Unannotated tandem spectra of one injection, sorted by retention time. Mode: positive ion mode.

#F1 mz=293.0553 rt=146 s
197.0546 / 390
215.0948 / 1000
243.0408 / 133
261.0138 / 987
275.0598 / 598

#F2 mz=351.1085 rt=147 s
163.0954 / 120
171.2101 / 144
192.1778 / 53
193.1992 / 31
210.1549 / 1000
211.1695 / 288
212.2101 / 33
291.2070 / 35
293.1501 / 107
303.3646 / 92
304.2932 / 167
308.2066 / 78
315.2482 / 38
319.2336 / 89
331.3830 / 305
332.3312 / 399
333.3048 / 345

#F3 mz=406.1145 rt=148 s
114.0520 / 1000
289.1716 / 47
293.0241 / 206
373.2750 / 80
374.2394 / 52
387.1915 / 33
388.2081 / 61
389.2320 / 34

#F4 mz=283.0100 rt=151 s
89.0744 / 399
133.0406 / 624
177.0529 / 653
195.2306 / 109
221.1999 / 53
223.1697 / 24
239.1977 / 99
265.1660 / 165
283.0066 / 1000

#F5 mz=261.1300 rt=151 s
165.0301 / 36
183.0540 / 972
225.1088 / 151
228.9631 / 1000
243.1411 / 41

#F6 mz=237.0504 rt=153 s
87.1065 / 35
104.1345 / 134
119.0383 / 193
123.1251 / 53
135.1612 / 38
159.1926 / 43
163.1815 / 215
177.2298 / 55
179.0877 / 54
205.1510 / 1000
219.1983 / 497

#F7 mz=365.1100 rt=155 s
185.0423 / 137
203.0530 / 207
365.1060 / 1000

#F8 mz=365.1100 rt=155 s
185.0587 / 983
203.0268 / 1000
204.1394 / 35
251.2637 / 31
269.2241 / 66
283.0050 / 69
290.2785 / 41
305.1322 / 142
307.1830 / 34
347.1551 / 105
348.1106 / 30
355.6747 / 101
356.2795 / 34

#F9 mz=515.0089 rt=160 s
104.9923 / 323
186.9957 / 1000
268.9991 / 491

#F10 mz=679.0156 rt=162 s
104.9923 / 115
186.9959 / 475
268.9992 / 1000

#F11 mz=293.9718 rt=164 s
83.0633 / 135
124.1101 / 91
128.9957 / 1000
131.1560 / 150
145.1140 / 107
152.1555 / 73
165.1395 / 109
170.1180 / 69
173.1817 / 65
191.1580 / 102
193.2141 / 180
198.1402 / 93
205.2158 / 260
206.2152 / 269
212.0933 / 306
216.2066 / 171
218.0842 / 150
223.1656 / 112
229.7558 / 72
235.1863 / 303
236.1380 / 406
236.9690 / 115
251.1642 / 162
261.2281 / 76
262.0830 / 300
264.2646 / 97
275.1371 / 462
276.1216 / 866

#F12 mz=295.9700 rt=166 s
191.1979 / 33
235.2614 / 36
251.2536 / 49
277.3492 / 62
279.1802 / 1000

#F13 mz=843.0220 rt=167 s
515.0154 / 134
597.0567 / 40
677.8043 / 35
679.0858 / 1000
761.0530 / 441

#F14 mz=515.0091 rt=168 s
104.9923 / 324
186.9958 / 1000
268.9991 / 453

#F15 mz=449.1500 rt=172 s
260.9927 / 47
337.0244 / 296
393.0870 / 1000
449.1483 / 202

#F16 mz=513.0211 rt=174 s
209.0624 / 236
237.0986 / 179
253.1894 / 146
256.0118 / 1000
257.9777 / 991
267.0718 / 333
269.1287 / 170
281.2501 / 149
311.0998 / 164
323.2220 / 166
325.1869 / 386
339.2123 / 179
353.1809 / 159
367.2811 / 206
381.2331 / 301
383.1981 / 692
397.2211 / 192
399.1352 / 197
425.1635 / 468
430.9722 / 248
439.2891 / 410
453.0954 / 631
455.1433 / 352
467.2281 / 201
469.0774 / 447
481.1884 / 252
495.2719 / 814
496.2654 / 291

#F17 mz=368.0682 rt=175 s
113.0692 / 9
269.9992 / 33
286.1713 / 12
307.1671 / 12
308.0256 / 51
309.2341 / 8
333.2487 / 11
336.0117 / 262
349.4058 / 21
350.2222 / 26
351.2676 / 24
368.0694 / 1000

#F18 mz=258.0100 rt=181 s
131.1219 / 40
132.0446 / 42
135.0683 / 51
155.2018 / 454
159.0663 / 608
160.1224 / 1000
167.9497 / 38
176.1933 / 104
178.1054 / 55
183.1348 / 104
187.1381 / 48
194.1694 / 65
212.2709 / 45
213.2237 / 123
215.2253 / 102
216.1765 / 38
223.1659 / 138
226.1508 / 116
240.1919 / 430
241.1546 / 720

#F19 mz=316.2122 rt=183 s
102.1007 / 1000
123.1065 / 154
128.0723 / 31
176.0962 / 111
184.1154 / 133
216.1313 / 865
255.1090 / 58
260.1296 / 48
299.0950 / 49

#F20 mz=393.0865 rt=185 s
163.0158 / 49
203.0442 / 169
204.0474 / 256
205.0511 / 31
239.0474 / 36
337.0247 / 1000
393.0874 / 928

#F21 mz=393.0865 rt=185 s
203.0955 / 115
204.0757 / 182
337.0545 / 1000
375.2756 / 71

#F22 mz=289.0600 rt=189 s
245.0486 / 30
246.0519 / 156
247.0454 / 811
289.0561 / 1000

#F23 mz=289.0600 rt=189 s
106.1037 / 40
157.1182 / 102
219.1979 / 31
229.1362 / 41
243.2864 / 31
246.0869 / 127
247.0603 / 1000
253.2032 / 31
261.1571 / 74
270.1642 / 45
271.1932 / 258

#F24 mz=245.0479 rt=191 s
105.1094 / 30
109.1341 / 46
111.1312 / 38
123.1603 / 54
131.0926 / 36
132.0945 / 46
135.1216 / 59
143.1067 / 84
145.1366 / 77
147.1426 / 101
157.1189 / 113
159.1407 / 31
168.1035 / 82
169.9724 / 67
171.0912 / 119
185.1028 / 123
187.1176 / 174
189.1719 / 98
203.2289 / 141
213.2488 / 43
217.0939 / 387
227.0990 / 1000
228.0263 / 104

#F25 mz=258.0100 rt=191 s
228.0898 / 8
229.0975 / 12
229.1340 / 27
230.1380 / 6
242.1055 / 8
258.0128 / 1000

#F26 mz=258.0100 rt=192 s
148.1091 / 141
159.1313 / 75
167.1754 / 53
198.1812 / 113
199.1432 / 49
201.0495 / 59
211.2200 / 58
213.1676 / 100
215.2163 / 62
223.1661 / 83
225.0768 / 61
226.1048 / 52
228.1708 / 80
229.2491 / 230
230.1965 / 188
239.2391 / 244
240.1990 / 601
241.1579 / 1000
242.1526 / 56

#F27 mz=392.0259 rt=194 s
99.1312 / 112
113.1021 / 237
149.0940 / 218
157.1736 / 80
169.0811 / 85
201.1743 / 91
203.0289 / 1000
204.0699 / 301
207.0661 / 110
256.1762 / 139
278.8915 / 149
280.1551 / 168
315.2394 / 67
329.0966 / 152
330.3955 / 67
332.1583 / 87
333.4113 / 100
341.2033 / 80
348.1763 / 85
349.1904 / 76
351.1714 / 70
356.1376 / 76
357.1903 / 277
359.8135 / 125
360.4246 / 85
373.2913 / 406
374.2593 / 737
375.2380 / 528

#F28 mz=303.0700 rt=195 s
259.0638 / 55
260.0673 / 308
261.0607 / 1000
303.0714 / 646

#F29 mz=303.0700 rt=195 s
243.2485 / 48
257.2692 / 41
259.1284 / 68
260.1299 / 203
261.0936 / 1000
270.2133 / 33
285.2148 / 337
286.2581 / 42

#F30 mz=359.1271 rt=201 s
123.0418 / 101
123.0636 / 56
130.0502 / 70
131.8960 / 52
148.0603 / 100
169.0848 / 61
170.0018 / 50
180.1819 / 67
211.1664 / 52
227.8931 / 51
228.0588 / 47
250.1568 / 106
289.1288 / 88
289.9339 / 54
299.2011 / 72
326.0568 / 1000
327.0597 / 191
341.2112 / 68

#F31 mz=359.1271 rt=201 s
123.1198 / 64
130.0600 / 171
136.9445 / 74
148.1119 / 160
165.1578 / 69
199.1421 / 70
227.1049 / 52
250.2722 / 54
255.1243 / 62
259.1833 / 52
270.2288 / 52
271.2172 / 77
285.1396 / 83
287.1037 / 61
288.1370 / 127
289.1910 / 70
297.1092 / 54
299.0692 / 398
301.1768 / 56
313.2876 / 174
315.0821 / 58
316.2794 / 116
317.2467 / 67
323.1746 / 221
327.2421 / 169
340.4083 / 208
341.2158 / 1000
342.2672 / 317

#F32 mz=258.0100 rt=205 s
201.0467 / 6
258.0128 / 1000

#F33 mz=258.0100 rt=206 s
117.1561 / 48
187.2075 / 41
197.2032 / 65
198.1964 / 68
199.2387 / 46
200.1290 / 37
201.1479 / 44
211.1908 / 30
212.1191 / 48
213.1707 / 130
215.1567 / 50
216.2452 / 35
223.1600 / 105
226.1461 / 378
229.2640 / 49
239.2798 / 176
240.1729 / 318
241.0875 / 1000

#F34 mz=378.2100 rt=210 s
97.0646 / 642
99.0437 / 714
101.0592 / 406
110.9741 / 294
111.0814 / 408
113.0594 / 645
114.0685 / 268
115.0754 / 358
123.0807 / 578
132.0965 / 509
137.0967 / 308
140.9574 / 306
141.0908 / 301
146.1116 / 647
206.1551 / 1000
251.7462 / 274
342.2581 / 280
345.3513 / 282
346.3467 / 613
360.2117 / 378

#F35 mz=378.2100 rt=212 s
99.0685 / 206
101.0096 / 97
111.1475 / 146
113.0484 / 122
115.1182 / 149
123.0388 / 120
141.1378 / 78
155.0790 / 69
157.0877 / 166
170.9706 / 61
248.1744 / 172
293.2360 / 116
315.1089 / 123
318.2250 / 156
320.1967 / 133
322.1466 / 55
332.2715 / 139
333.2832 / 162
334.2385 / 96
336.3008 / 115
337.1536 / 55
338.0546 / 72
342.1393 / 175
343.2593 / 252
346.2975 / 1000
355.1784 / 61
360.2757 / 998
361.2475 / 749

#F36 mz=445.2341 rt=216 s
271.2708 / 44
385.1705 / 95
409.2541 / 39
427.3299 / 208
428.3332 / 1000
429.2264 / 136

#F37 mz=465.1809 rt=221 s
331.1628 / 39
377.1206 / 32
387.1938 / 603
409.1268 / 608
433.1853 / 1000
447.1314 / 42

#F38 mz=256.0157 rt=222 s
109.0685 / 91
115.0409 / 1000
116.0439 / 98
137.0681 / 102
153.1313 / 115
167.2156 / 45
174.1508 / 94
185.1129 / 83
195.1901 / 158
196.2293 / 323
198.2289 / 94
199.1895 / 95
200.1860 / 86
209.0397 / 117
210.1942 / 179
214.2029 / 116
215.0240 / 55
219.1440 / 100
220.2588 / 92
223.2520 / 62
224.2056 / 59
227.2206 / 44
228.1698 / 77
237.1456 / 406
238.2206 / 661
239.1606 / 864
240.1051 / 107
242.2209 / 42

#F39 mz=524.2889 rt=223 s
444.3096 / 1000
452.8183 / 87
464.2102 / 30
465.2842 / 73
466.1827 / 63
505.5351 / 34
506.3007 / 134
507.0507 / 359
515.8723 / 542

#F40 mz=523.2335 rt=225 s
123.1022 / 31
237.1938 / 32
337.2434 / 46
365.2005 / 34
390.0456 / 45
393.2228 / 38
395.1306 / 36
419.3569 / 34
425.3302 / 55
434.2989 / 34
435.2681 / 66
449.2756 / 37
463.3311 / 305
465.1898 / 1000
467.2831 / 49
477.3587 / 32
479.0879 / 151
480.3066 / 32
490.9619 / 52
492.7896 / 37
494.1101 / 33
505.2844 / 425
506.3005 / 361
507.9630 / 39
515.0388 / 52

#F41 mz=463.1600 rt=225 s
275.0085 / 183
351.0399 / 214
407.1027 / 1000

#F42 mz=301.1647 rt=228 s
163.1860 / 16
205.2288 / 23
209.1945 / 22
211.0397 / 16
213.1154 / 37
217.1765 / 18
227.1499 / 43
231.2393 / 38
241.2562 / 97
243.2150 / 36
245.2070 / 31
255.2413 / 108
257.1915 / 41
259.2025 / 108
265.2451 / 37
269.0593 / 26
273.2863 / 84
283.1985 / 523
284.1939 / 37
301.1606 / 1000

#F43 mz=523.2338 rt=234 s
211.2230 / 34
295.1436 / 35
337.0895 / 45
379.1267 / 45
393.2303 / 59
419.3296 / 30
463.2274 / 231
465.1657 / 1000
465.7817 / 34
491.2877 / 51
505.1239 / 319
506.1795 / 217
514.8941 / 82

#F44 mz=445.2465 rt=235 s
255.1863 / 38
313.2995 / 55
315.2034 / 39
363.2188 / 54
385.0547 / 105
387.2495 / 59
399.4793 / 44
400.4561 / 52
409.3556 / 34
413.3048 / 45
426.2540 / 45
427.3288 / 734
428.3928 / 1000
429.1595 / 147
436.4974 / 44

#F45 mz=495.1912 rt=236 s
369.2139 / 147
439.1225 / 1000

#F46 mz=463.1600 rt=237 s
275.0085 / 144
351.0398 / 212
407.1027 / 1000

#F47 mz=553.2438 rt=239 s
91.0103 / 75
111.9522 / 81
119.0785 / 85
123.0425 / 88
133.0855 / 106
182.0832 / 88
197.8030 / 88
216.8348 / 80
242.2070 / 79
247.2502 / 80
320.8147 / 90
369.1820 / 182
376.6664 / 71
439.1298 / 263
495.1911 / 1000
498.2806 / 73

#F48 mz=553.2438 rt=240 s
423.2029 / 37
465.2550 / 51
493.2979 / 140
495.1754 / 1000
534.3338 / 33
535.3948 / 152
544.5987 / 129

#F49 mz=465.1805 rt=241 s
331.1352 / 42
387.1721 / 647
408.2777 / 41
409.1076 / 415
433.1400 / 1000

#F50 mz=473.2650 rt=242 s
360.2824 / 67
425.3718 / 309
427.3327 / 66
438.2398 / 63
455.3317 / 81
456.3974 / 31
467.3757 / 1000
468.0525 / 34

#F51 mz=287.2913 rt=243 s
104.0839 / 83
128.0887 / 129
147.0852 / 1000
269.1632 / 136

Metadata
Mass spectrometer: LTQ Velos ETD
Study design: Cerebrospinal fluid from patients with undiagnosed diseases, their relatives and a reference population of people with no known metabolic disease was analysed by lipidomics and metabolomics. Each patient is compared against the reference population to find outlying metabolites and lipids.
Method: LC-MS/MS lipidomics, positive mode
Run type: pooled QC
Project: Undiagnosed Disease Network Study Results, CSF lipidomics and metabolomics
